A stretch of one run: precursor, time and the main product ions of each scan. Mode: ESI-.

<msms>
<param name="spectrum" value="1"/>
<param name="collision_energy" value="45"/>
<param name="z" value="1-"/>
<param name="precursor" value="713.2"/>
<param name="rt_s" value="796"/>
<mz>101.2 116.1 162.3 182.6 191.9 247.3 287.5 449.6 490.0 669.2 713.2</mz>
<intensity>30 21 21 30 25 27 25 29 26 49 100</intensity>
</msms>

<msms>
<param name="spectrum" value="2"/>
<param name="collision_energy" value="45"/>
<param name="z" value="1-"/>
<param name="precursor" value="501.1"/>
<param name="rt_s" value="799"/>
<mz>102.2 116.7 123.1 135.1 192.7 240.0 286.6 287.8 317.1 361.7 362.2 381.7 452.0 501.1</mz>
<intensity>24 33 30 24 31 34 25 28 29 26 29 28 27 100</intensity>
</msms>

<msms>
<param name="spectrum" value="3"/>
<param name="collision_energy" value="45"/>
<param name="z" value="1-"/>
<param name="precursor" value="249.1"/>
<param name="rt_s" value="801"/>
<mz>124.4 129.0 131.1 147.0 148.2 158.0 184.9 186.2 227.6 243.2</mz>
<intensity>100 97 83 88 81 83 83 83 85 92</intensity>
</msms>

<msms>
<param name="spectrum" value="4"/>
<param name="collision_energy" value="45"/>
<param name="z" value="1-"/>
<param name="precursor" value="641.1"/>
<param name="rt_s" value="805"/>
<mz>105.0 129.2 130.7 136.7 136.8 142.1 162.1 170.5 194.2 235.1 258.8 266.2 278.3 287.1 444.1 501.7</mz>
<intensity>74 60 70 73 63 76 67 67 74 72 77 100 74 77 64 86</intensity>
</msms>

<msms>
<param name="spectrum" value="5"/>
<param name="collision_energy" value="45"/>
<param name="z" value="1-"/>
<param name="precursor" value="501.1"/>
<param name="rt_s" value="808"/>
<mz>101.9 107.4 112.4 112.7 117.8 135.3 139.6 171.8 172.8 190.0 213.4 248.5 248.5 271.5 348.1 357.9 377.7 501.1</mz>
<intensity>52 41 51 40 44 47 52 46 44 51 53 43 51 53 45 54 51 100</intensity>
</msms>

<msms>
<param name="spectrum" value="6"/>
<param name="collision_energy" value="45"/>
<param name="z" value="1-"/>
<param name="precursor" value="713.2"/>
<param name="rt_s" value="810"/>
<mz>114.0 117.2 134.3 138.2 162.8 170.4 193.4 194.5 196.9 207.7 208.5 208.9 228.1 234.4 265.5 271.4 338.0 343.5 669.2 670.2 713.2</mz>
<intensity>23 23 24 23 21 23 20 22 24 22 22 23 25 23 22 24 24 21 48 33 100</intensity>
</msms>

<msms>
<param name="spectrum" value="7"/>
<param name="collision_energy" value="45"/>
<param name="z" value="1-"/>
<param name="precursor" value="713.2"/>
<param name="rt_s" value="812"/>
<mz>101.2 105.3 106.3 115.3 116.9 117.5 122.4 128.6 133.4 142.9 159.0 167.9 167.9 176.2 215.5 225.6 231.3 325.7 567.9 601.5 669.2 713.2</mz>
<intensity>17 17 17 20 21 22 22 21 19 21 19 19 18 24 21 20 22 18 23 22 38 100</intensity>
</msms>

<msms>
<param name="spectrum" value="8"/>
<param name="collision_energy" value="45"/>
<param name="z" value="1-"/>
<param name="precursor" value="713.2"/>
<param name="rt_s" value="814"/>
<mz>110.8 117.9 121.3 129.6 138.5 156.5 171.6 218.8 218.8 234.5 242.0 265.1 341.5 387.7 596.8 661.3 669.2 713.2</mz>
<intensity>13 18 16 16 15 15 14 14 14 16 13 17 14 13 14 14 30 100</intensity>
</msms>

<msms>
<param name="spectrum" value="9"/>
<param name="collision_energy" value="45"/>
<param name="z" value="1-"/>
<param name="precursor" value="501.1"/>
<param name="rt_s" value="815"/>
<mz>101.5 104.1 105.6 121.3 124.2 130.1 137.9 143.3 145.6 177.4 240.7 289.2 438.4 467.5 501.1</mz>
<intensity>36 34 31 34 34 41 36 34 40 40 35 34 42 37 100</intensity>
</msms>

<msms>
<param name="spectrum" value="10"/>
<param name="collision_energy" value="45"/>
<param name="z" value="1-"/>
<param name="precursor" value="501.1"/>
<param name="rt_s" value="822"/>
<mz>103.6 105.0 122.4 135.1 186.8 205.3 228.4 237.2 325.8 329.0 413.5 501.1</mz>
<intensity>28 27 39 37 30 27 29 30 28 32 27 100</intensity>
</msms>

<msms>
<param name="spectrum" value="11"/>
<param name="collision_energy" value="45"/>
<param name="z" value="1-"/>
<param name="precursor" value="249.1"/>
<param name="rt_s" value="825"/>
<mz>104.1 112.2 147.4 174.2 174.6 239.1</mz>
<intensity>89 96 99 100 81 79</intensity>
</msms>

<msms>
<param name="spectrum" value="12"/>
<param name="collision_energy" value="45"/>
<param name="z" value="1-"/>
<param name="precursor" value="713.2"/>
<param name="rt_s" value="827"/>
<mz>104.3 121.7 125.5 127.0 136.3 139.9 147.4 159.8 166.5 177.8 190.7 227.5 279.7 339.1 340.5 464.6 513.6 626.2 659.5 660.9 669.2 713.2</mz>
<intensity>21 20 22 21 25 25 22 21 20 20 21 21 20 19 21 22 21 20 21 19 28 100</intensity>
</msms>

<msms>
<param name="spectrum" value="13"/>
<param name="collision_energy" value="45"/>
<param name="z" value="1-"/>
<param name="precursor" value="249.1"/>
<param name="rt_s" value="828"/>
<mz>101.9 104.5 107.0 108.7 113.0 118.8 139.8 158.5 162.6 166.7 186.1 206.1 209.1</mz>
<intensity>72 100 70 87 70 96 68 77 79 70 88 86 81</intensity>
</msms>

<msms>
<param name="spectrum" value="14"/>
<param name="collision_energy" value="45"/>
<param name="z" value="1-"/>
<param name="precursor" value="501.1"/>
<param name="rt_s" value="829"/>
<mz>107.6 121.9 138.6 142.8 167.4 272.3 330.7 415.0 445.3 449.8 468.5 501.1</mz>
<intensity>22 21 21 18 21 22 19 21 21 24 23 100</intensity>
</msms>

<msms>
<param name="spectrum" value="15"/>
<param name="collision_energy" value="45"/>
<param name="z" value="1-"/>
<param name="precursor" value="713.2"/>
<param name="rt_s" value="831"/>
<mz>105.0 110.0 118.2 118.7 124.2 126.5 127.3 144.7 219.7 261.4 281.9 394.8 411.8 619.0 636.6 669.2 670.2 713.2</mz>
<intensity>18 22 22 20 20 19 19 18 20 20 23 22 20 24 22 53 41 100</intensity>
</msms>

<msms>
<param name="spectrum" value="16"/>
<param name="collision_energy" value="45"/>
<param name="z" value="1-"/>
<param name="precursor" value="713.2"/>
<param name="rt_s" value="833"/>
<mz>109.2 162.7 204.2 299.6 451.0 485.7 533.4 599.3 669.2 670.2 701.4 713.2</mz>
<intensity>18 17 14 17 17 18 25 18 35 21 18 100</intensity>
</msms>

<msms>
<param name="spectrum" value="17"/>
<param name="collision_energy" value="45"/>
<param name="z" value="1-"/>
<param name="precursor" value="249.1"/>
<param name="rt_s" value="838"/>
<mz>101.4 107.2 109.9 114.4 115.5 118.2 132.7 144.1 153.1 163.6 172.3 177.5 179.6 192.4 192.5 199.8 200.3 217.6 222.2 227.7</mz>
<intensity>88 69 80 92 78 71 76 90 97 90 89 82 96 82 96 76 93 81 88 100</intensity>
</msms>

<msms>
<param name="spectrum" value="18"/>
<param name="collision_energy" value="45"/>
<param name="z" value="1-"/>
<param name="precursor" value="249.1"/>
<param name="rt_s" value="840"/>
<mz>137.3 139.0 155.4 203.7 210.5 232.0 235.7 237.8 249.2</mz>
<intensity>43 47 49 46 40 50 44 49 100</intensity>
</msms>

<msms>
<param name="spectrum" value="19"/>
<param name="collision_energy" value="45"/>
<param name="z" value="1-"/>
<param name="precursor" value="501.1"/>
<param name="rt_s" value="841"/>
<mz>119.0 124.4 184.2 215.3 228.7 284.0 338.8 362.1 365.6 501.1</mz>
<intensity>18 18 15 15 16 17 15 14 15 100</intensity>
</msms>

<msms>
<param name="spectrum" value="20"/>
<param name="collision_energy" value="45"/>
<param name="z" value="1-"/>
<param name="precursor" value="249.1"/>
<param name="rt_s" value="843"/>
<mz>102.3 102.4 102.9 125.9 126.9 127.5 130.2 131.8 156.9 171.8 175.2</mz>
<intensity>88 91 91 87 86 94 100 96 97 85 83</intensity>
</msms>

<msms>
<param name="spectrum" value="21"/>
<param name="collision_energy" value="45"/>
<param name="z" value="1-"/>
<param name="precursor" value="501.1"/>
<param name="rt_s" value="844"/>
<mz>113.0 139.4 143.4 151.6 190.6 194.5 202.6 241.7 264.0 269.6 390.3 451.8 501.1</mz>
<intensity>25 25 23 30 27 26 27 24 28 26 27 27 100</intensity>
</msms>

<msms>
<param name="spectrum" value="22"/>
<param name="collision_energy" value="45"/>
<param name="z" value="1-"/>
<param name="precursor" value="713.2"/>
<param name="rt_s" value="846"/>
<mz>112.5 129.2 133.6 143.2 168.6 168.9 178.3 185.4 187.6 223.7 257.4 318.5 349.3 379.7 411.1 420.5 468.0 669.2 713.2</mz>
<intensity>24 33 25 27 28 26 27 26 26 25 27 24 25 29 26 25 25 36 100</intensity>
</msms>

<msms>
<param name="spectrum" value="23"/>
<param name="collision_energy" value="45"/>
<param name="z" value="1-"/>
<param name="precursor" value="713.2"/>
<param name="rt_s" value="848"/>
<mz>114.2 116.7 122.0 129.8 169.6 238.9 240.9 259.1 285.4 289.6 344.3 417.4 669.2 713.2</mz>
<intensity>28 26 30 27 26 25 27 31 26 27 32 27 34 100</intensity>
</msms>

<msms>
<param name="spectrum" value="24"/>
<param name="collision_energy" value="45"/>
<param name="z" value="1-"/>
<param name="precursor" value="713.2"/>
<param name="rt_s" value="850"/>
<mz>104.5 110.7 112.5 115.4 116.5 123.4 129.3 208.5 215.7 227.2 451.4 657.5 669.2 706.2 713.2</mz>
<intensity>16 16 16 19 19 16 18 18 16 18 16 19 46 16 100</intensity>
</msms>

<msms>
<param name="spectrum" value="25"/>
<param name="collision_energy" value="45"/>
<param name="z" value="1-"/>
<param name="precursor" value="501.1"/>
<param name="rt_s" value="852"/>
<mz>101.1 113.6 117.3 152.4 263.7 264.1 334.1 400.6 501.1</mz>
<intensity>22 22 26 21 25 20 21 20 100</intensity>
</msms>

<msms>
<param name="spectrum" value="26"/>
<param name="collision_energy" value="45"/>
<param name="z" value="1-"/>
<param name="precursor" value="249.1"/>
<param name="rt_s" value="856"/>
<mz>101.4 107.2 118.8 122.1 125.4 145.1 176.8 198.6 217.9 226.3 240.3 246.1 249.2</mz>
<intensity>68 58 67 71 62 75 65 64 65 69 74 88 100</intensity>
</msms>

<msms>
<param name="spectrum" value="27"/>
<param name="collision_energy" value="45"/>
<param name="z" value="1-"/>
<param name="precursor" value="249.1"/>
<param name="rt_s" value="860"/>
<mz>102.7 123.4 124.0 143.4 161.2 185.4 218.3</mz>
<intensity>71 95 100 77 91 100 76</intensity>
</msms>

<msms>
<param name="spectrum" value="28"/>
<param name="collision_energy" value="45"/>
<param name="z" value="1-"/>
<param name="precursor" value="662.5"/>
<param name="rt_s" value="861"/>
<mz>144.5 197.7 320.6 326.0 329.6 341.7 391.2 414.1 447.7 662.5</mz>
<intensity>100 77 100 86 89 87 81 81 97 87</intensity>
</msms>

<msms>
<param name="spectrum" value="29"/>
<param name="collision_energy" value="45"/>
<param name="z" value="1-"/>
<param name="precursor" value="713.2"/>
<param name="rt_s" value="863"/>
<mz>100.5 108.6 126.6 126.8 137.4 146.7 148.1 180.3 217.1 292.5 293.2 295.9 303.5 310.7 456.2 520.2 536.7 568.8 669.2 713.2</mz>
<intensity>36 32 27 30 39 29 30 34 31 26 36 32 29 32 31 27 31 33 61 100</intensity>
</msms>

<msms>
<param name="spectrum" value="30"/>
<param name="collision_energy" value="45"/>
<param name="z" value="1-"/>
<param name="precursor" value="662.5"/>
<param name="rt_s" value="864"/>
<mz>159.1 161.4 169.1 183.1 207.6 239.0 244.1 258.3 382.5 397.2 406.1 421.3 430.3 568.2 662.5</mz>
<intensity>71 73 100 74 84 91 72 83 68 79 85 79 87 72 100</intensity>
</msms>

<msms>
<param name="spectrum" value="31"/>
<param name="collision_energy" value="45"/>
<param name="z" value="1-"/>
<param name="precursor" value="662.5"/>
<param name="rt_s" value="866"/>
<mz>133.7 134.2 147.7 150.1 152.4 169.7 172.4 174.8 179.9 219.8 230.5 256.9 304.9 357.6 511.1 662.5</mz>
<intensity>49 56 51 62 54 56 50 52 51 44 45 58 57 53 50 100</intensity>
</msms>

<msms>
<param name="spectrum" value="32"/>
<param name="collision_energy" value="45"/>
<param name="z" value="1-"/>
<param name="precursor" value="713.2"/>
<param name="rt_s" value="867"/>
<mz>101.8 102.0 104.9 111.6 200.9 202.3 213.6 220.3 229.8 407.9 465.6 517.6 546.5 604.6 669.2 713.2</mz>
<intensity>20 22 21 20 24 22 21 23 20 24 25 21 19 20 47 100</intensity>
</msms>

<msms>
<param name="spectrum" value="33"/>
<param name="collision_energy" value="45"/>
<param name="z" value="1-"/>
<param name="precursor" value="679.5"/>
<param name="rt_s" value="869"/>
<mz>108.3 124.3 129.7 140.0 167.4 200.2 207.2 207.3 231.1 248.7 251.0 269.8 278.2 290.7 389.3 415.3 420.7 563.6 570.9 632.3</mz>
<intensity>62 65 73 66 58 66 100 64 60 68 66 55 58 55 75 57 69 59 68 70</intensity>
</msms>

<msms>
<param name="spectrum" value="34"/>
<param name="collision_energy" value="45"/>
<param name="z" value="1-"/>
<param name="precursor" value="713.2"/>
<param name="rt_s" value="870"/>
<mz>102.7 103.1 114.9 136.0 140.9 191.5 206.4 249.2 372.5 407.6 463.0 669.2 670.2 713.2</mz>
<intensity>19 20 18 20 21 19 20 20 20 17 21 31 28 100</intensity>
</msms>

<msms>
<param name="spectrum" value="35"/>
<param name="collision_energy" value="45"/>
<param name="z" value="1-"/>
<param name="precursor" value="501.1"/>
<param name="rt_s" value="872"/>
<mz>111.3 111.5 135.1 143.5 158.5 166.5 169.0 174.7 203.0 267.5 371.7 386.1 467.0 501.1</mz>
<intensity>19 26 23 25 21 23 22 23 21 31 21 23 23 100</intensity>
</msms>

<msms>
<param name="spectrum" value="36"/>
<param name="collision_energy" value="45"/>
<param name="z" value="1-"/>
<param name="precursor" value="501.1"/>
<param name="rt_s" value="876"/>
<mz>102.2 103.1 108.0 120.9 126.4 130.5 136.7 148.0 149.8 162.2 200.1 252.8 278.5 406.4 501.1</mz>
<intensity>35 34 34 34 34 30 31 30 35 32 31 37 33 38 100</intensity>
</msms>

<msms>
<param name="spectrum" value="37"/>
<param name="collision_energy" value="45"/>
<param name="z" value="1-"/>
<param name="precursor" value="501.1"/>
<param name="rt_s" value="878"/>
<mz>105.0 120.0 122.8 129.9 138.5 174.7 179.8 188.8 285.5 289.5 305.5 344.8 390.7 457.5 482.2 501.1</mz>
<intensity>31 33 28 32 38 33 34 32 39 29 31 30 34 31 37 100</intensity>
</msms>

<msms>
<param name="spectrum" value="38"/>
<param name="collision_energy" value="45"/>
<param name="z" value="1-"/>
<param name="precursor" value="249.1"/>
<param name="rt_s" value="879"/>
<mz>106.8 108.2 111.2 117.9 152.8 164.5 173.2 176.0 192.9 193.7 216.4</mz>
<intensity>85 73 82 76 85 94 73 74 84 100 73</intensity>
</msms>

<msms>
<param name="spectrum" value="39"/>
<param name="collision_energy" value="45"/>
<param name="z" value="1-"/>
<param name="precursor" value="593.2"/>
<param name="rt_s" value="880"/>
<mz>114.7 155.6 168.9 169.2 170.4 174.8 239.4 252.7 253.3 296.3 305.7 356.6 377.9 388.5 578.4 580.4 586.0 593.2</mz>
<intensity>24 29 32 33 27 28 31 25 30 29 26 30 28 30 28 25 30 100</intensity>
</msms>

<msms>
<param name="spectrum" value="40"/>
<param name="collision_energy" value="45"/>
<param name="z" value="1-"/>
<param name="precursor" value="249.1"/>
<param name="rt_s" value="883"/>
<mz>119.5 151.0 165.2 168.4 195.5 211.0 217.2 220.2</mz>
<intensity>70 90 81 100 84 82 72 76</intensity>
</msms>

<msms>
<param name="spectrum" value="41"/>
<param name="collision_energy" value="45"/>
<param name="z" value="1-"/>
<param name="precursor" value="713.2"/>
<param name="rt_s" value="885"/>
<mz>100.1 121.3 143.4 180.0 191.7 230.7 230.7 261.5 274.2 349.9 445.2 459.9 571.0 669.2 670.2 674.6 680.6 713.2</mz>
<intensity>16 17 19 19 18 20 18 15 19 19 18 17 18 29 17 18 21 100</intensity>
</msms>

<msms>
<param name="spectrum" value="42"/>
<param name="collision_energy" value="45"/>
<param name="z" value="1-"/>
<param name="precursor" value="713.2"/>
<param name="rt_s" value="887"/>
<mz>160.1 160.8 182.7 222.5 234.0 245.9 249.4 252.1 260.9 269.6 272.0 312.3 332.6 409.6 566.8 581.8 617.3 669.2 713.2</mz>
<intensity>21 19 17 17 18 20 19 19 19 19 17 18 20 21 20 19 20 31 100</intensity>
</msms>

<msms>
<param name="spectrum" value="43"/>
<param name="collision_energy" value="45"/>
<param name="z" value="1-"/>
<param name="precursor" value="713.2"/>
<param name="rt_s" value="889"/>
<mz>105.8 128.3 133.2 140.1 145.0 153.4 169.6 188.8 195.5 204.5 212.6 306.0 503.8 545.8 551.8 622.9 647.1 669.2 713.2</mz>
<intensity>27 27 24 27 31 27 33 25 28 25 27 30 29 28 26 25 34 54 100</intensity>
</msms>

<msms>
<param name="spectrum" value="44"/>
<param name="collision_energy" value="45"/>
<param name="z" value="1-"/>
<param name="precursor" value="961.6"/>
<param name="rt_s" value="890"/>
<mz>105.2 107.4 109.6 116.6 118.5 119.3 128.9 133.8 154.8 175.9 184.7 201.3 209.0 220.6 307.2 371.6 422.3 454.1 572.7 627.4 643.6 906.2</mz>
<intensity>98 81 94 77 85 73 80 91 93 71 81 85 76 89 86 100 80 97 92 82 93 82</intensity>
</msms>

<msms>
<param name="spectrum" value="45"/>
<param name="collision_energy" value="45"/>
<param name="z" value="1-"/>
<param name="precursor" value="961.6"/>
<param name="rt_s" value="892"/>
<mz>146.8 148.0 149.0 198.9 213.1 217.8 244.1 263.5 272.5 357.3 470.8 540.4 599.3 701.2 716.7</mz>
<intensity>80 69 82 69 76 86 92 90 75 78 78 77 84 100 82</intensity>
</msms>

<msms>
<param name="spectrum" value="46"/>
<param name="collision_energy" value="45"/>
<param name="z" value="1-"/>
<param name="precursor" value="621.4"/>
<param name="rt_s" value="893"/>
<mz>122.0 125.7 129.1 136.1 152.5 162.3 176.4 210.3 212.8 215.9 219.4 224.8 252.5 290.8 327.6 328.5 540.9 621.4</mz>
<intensity>64 76 65 53 64 61 66 59 67 71 54 77 55 69 56 54 70 100</intensity>
</msms>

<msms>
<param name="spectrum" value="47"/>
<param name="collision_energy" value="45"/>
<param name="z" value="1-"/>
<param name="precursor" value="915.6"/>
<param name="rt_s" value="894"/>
<mz>105.6 116.4 117.4 128.0 150.3 175.5 181.9 187.3 195.2 206.7 237.8 245.2 261.1 282.7 312.4 329.6 339.8 368.2 422.6 556.1 711.9 915.6</mz>
<intensity>27 31 36 31 33 37 33 30 29 29 26 34 29 27 27 27 32 29 28 28 34 100</intensity>
</msms>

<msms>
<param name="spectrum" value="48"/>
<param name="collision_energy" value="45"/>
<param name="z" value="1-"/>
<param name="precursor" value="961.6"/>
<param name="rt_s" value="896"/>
<mz>106.2 107.1 107.9 116.2 141.4 149.6 163.4 163.4 182.7 261.0 269.8 272.1 332.2 371.5 490.3 620.1 634.5 708.9 777.6 815.8</mz>
<intensity>74 100 80 90 75 74 78 81 76 92 82 99 88 80 83 84 87 89 81 87</intensity>
</msms>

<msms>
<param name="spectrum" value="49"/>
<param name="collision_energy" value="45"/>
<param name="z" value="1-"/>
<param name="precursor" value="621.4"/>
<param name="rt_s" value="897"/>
<mz>120.4 123.7 130.4 159.4 170.2 239.8 241.7 257.4 371.7 580.0</mz>
<intensity>95 80 75 96 99 84 92 92 83 100</intensity>
</msms>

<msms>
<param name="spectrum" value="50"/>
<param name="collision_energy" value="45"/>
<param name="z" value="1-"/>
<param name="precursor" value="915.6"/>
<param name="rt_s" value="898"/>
<mz>119.3 130.5 142.6 147.7 155.2 171.4 177.8 193.7 207.2 210.9 232.0 289.9 511.6 606.2 684.8 691.9 726.0 915.6</mz>
<intensity>49 49 52 45 52 52 51 51 47 50 48 49 41 56 54 47 49 100</intensity>
</msms>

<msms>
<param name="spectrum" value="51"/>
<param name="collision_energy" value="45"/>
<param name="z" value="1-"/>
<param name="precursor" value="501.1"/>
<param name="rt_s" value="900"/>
<mz>134.6 138.6 177.0 177.4 225.4 235.2 242.0 244.6 302.8 470.4 496.5 501.1</mz>
<intensity>27 29 35 30 31 31 32 31 34 34 40 100</intensity>
</msms>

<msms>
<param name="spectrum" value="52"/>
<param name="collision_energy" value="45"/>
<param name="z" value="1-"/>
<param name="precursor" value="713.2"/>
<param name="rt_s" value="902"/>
<mz>101.6 103.3 109.2 119.0 129.3 129.3 159.8 174.6 180.5 214.3 215.4 216.1 222.5 233.3 251.7 253.2 269.1 301.9 377.4 669.2 713.2</mz>
<intensity>25 20 22 32 21 27 28 25 22 23 26 33 24 24 23 22 25 22 27 52 100</intensity>
</msms>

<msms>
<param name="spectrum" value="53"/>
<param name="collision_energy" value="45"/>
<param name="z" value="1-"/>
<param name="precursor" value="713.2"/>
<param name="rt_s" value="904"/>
<mz>100.2 113.9 122.3 122.5 125.8 133.4 176.5 212.5 257.0 277.9 297.3 305.5 306.6 306.9 311.1 441.0 632.2 669.2 710.8 713.2</mz>
<intensity>19 21 25 22 20 19 23 19 18 19 24 22 22 20 19 21 20 45 20 100</intensity>
</msms>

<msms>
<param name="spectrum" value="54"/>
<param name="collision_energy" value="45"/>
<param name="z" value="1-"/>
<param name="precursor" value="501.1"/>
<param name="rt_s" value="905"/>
<mz>102.1 115.2 122.2 122.9 134.5 151.5 157.8 171.8 210.0 282.8 496.9 501.1</mz>
<intensity>22 20 21 22 21 17 19 19 19 20 20 100</intensity>
</msms>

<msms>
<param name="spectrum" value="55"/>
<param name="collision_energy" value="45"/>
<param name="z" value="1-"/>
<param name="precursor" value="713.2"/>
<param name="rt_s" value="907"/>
<mz>101.1 106.4 111.8 132.8 146.8 161.2 162.4 204.5 222.8 283.7 296.0 356.8 363.0 376.0 381.7 502.6 520.1 577.7 669.2 713.2</mz>
<intensity>27 20 26 18 18 20 21 22 17 26 21 19 24 22 23 21 23 18 25 100</intensity>
</msms>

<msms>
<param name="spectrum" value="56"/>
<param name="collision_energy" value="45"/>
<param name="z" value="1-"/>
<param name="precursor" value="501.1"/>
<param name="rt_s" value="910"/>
<mz>101.2 115.4 117.7 130.5 135.1 140.8 150.0 150.6 159.3 189.9 190.7 194.7 233.0 265.5 281.6 307.3 333.1 458.3 501.1</mz>
<intensity>23 30 28 24 26 23 26 23 24 26 25 25 27 25 29 28 28 27 100</intensity>
</msms>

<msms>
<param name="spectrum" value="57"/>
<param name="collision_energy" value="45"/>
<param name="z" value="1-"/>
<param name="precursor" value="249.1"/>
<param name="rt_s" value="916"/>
<mz>106.4 109.6 115.6 145.9 161.7 176.2 179.3 199.0 205.4 223.3 237.7 241.3 248.9 249.1</mz>
<intensity>37 33 34 40 38 30 37 38 38 40 32 32 34 100</intensity>
</msms>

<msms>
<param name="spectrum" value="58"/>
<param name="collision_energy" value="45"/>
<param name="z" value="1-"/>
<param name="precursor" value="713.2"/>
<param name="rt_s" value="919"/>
<mz>103.4 111.6 115.3 119.7 151.3 162.6 172.3 186.4 203.3 205.9 236.1 250.7 288.1 289.2 295.1 384.5 518.4 571.6 601.6 613.4 669.2 713.2</mz>
<intensity>29 22 25 25 24 22 25 22 22 23 22 25 24 22 24 27 23 23 25 27 35 100</intensity>
</msms>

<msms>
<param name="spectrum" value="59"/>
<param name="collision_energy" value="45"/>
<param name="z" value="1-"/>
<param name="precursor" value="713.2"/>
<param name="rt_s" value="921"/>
<mz>104.0 106.6 109.7 123.1 123.7 178.4 210.7 220.6 221.7 309.5 379.3 424.0 494.6 669.2 713.2</mz>
<intensity>19 18 20 19 22 21 18 19 24 20 20 21 22 58 100</intensity>
</msms>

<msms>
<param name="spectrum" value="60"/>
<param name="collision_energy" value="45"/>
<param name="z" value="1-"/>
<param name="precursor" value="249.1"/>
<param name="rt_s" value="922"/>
<mz>120.2 120.4 127.3 128.6 149.0 210.6 244.8</mz>
<intensity>94 99 91 83 100 85 91</intensity>
</msms>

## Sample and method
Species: Hevea guianensis
Mass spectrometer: Thermo LTQ XL
Method: negative mode, reversed phase C18
Material: latex
This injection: chromatography: Reversed phase; CERI L-column3 C18 Metal-Free column (100 x 2mm, 2µm)
Project: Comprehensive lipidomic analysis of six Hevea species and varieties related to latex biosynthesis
